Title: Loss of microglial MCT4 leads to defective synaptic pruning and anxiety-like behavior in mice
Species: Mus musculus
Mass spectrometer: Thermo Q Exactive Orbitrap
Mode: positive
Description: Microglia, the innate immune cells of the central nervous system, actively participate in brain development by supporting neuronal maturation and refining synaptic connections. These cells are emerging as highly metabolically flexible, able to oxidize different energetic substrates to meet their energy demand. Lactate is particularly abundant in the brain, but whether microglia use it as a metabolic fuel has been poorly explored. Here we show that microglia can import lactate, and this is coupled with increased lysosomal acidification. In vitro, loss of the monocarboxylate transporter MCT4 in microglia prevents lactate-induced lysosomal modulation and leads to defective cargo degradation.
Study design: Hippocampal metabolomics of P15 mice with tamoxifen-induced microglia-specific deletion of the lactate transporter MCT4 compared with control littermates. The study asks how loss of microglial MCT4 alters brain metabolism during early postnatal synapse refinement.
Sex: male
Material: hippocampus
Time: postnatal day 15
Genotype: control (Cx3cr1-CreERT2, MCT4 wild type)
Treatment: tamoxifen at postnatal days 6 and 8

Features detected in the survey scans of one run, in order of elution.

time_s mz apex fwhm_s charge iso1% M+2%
39 128.071 2.2e5 3 - - -
39 156.027 2.1e5 3 - - -
39 445.975 1.7e5 3 - - -
39 447.067 1.6e5 3 - - -
39 326.010 1.6e5 2 - - -
39 306.994 1.5e5 2 - - -
40 289.079 6.6e5 1 - - -
40 149.058 6.5e5 2 - - -
40 157.061 6.1e5 2 - - -
40 539.109 5.7e5 2 - - -
40 127.022 5.2e5 2 - - -
40 204.996 4.9e5 3 - - -
40 131.035 4.5e5 2 - - -
40 165.509 4.1e5 2 - - -
40 326.994 3.8e5 2 - - -
40 295.057 3.4e5 2 - - -
40 452.009 3.2e5 2 - - -
40 298.993 3.1e5 2 - - -
40 288.983 3.0e5 2 - - -
40 304.997 2.9e5 2 - - -
40 127.019 2.6e5 3 - - -
40 246.022 2.6e5 4 - - -
40 408.090 2.2e5 2 - - -
40 451.993 2.2e5 2 - - -
40 311.022 2.0e5 2 - - -
40 223.006 2.0e5 3 - - -
40 427.095 1.9e5 2 - - -
40 115.050 5.0e5 1 - - -
40 315.142 4.9e5 1 - - -
40 198.089 4.5e5 2 - - -
40 449.074 3.2e5 2 - - -
40 256.944 2.4e5 2 - - -
40 430.041 2.2e5 3 - - -
40 261.994 4.8e5 3 - - -
40 122.027 4.4e5 1 - - -
40 346.040 1.9e5 4 - - -
41 121.012 3.5e5 3 - - -
41 457.166 2.7e5 2 - - -
41 151.039 2.7e5 3 - - -
41 332.095 5.8e5 2 - - -
